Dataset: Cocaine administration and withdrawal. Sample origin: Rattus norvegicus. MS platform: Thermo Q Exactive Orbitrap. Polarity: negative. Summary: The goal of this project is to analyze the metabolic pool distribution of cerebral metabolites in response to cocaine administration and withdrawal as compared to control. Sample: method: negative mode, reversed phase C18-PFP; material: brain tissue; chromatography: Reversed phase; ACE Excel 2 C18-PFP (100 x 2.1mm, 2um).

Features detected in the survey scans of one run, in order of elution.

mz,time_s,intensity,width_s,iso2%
955.5,266,1.3e4,2,-
970.7,266,1.7e4,3,-
350.3,266,6.4e3,2,-
872.2,266,6.3e3,4,-
808.9,267,9.5e3,3,-
304.2,267,1.4e4,2,-
466.3,267,1.4e4,2,-
493.3,268,1.6e4,2,-
235.3,268,1.5e4,2,-
154.1,268,8.2e3,4,-
239.1,268,7.3e3,3,-
783.8,268,6.4e3,2,-
338.2,269,8.5e3,2,-
229.0,269,7.0e3,5,-
793.5,269,9.7e3,3,-
354.2,269,7.6e3,3,-
944.2,270,6.5e3,3,-
954.9,271,1.1e4,2,-
314.2,271,5.7e3,3,-
493.3,271,2.5e4,2,-
235.2,271,1.6e4,2,-
515.3,271,1.6e4,2,19
528.3,271,1.4e4,2,-
449.3,271,7.6e3,2,-
980.1,271,6.7e3,3,-
255.2,271,5.1e4,2,-
598.9,271,8.5e3,2,-
390.4,271,6.4e3,3,-
264.2,271,6.3e3,6,-
392.3,272,2.7e4,3,-
424.2,272,2.1e4,2,-
355.2,272,2.1e4,2,-
166.1,272,1.8e4,2,-
390.1,272,7.5e3,3,-
544.6,272,5.7e3,1,-
748.9,272,5.7e3,4,-
392.2,272,2.3e4,4,-
367.3,272,9.8e3,2,-
227.2,272,9.4e3,2,-
461.3,272,7.0e3,2,-
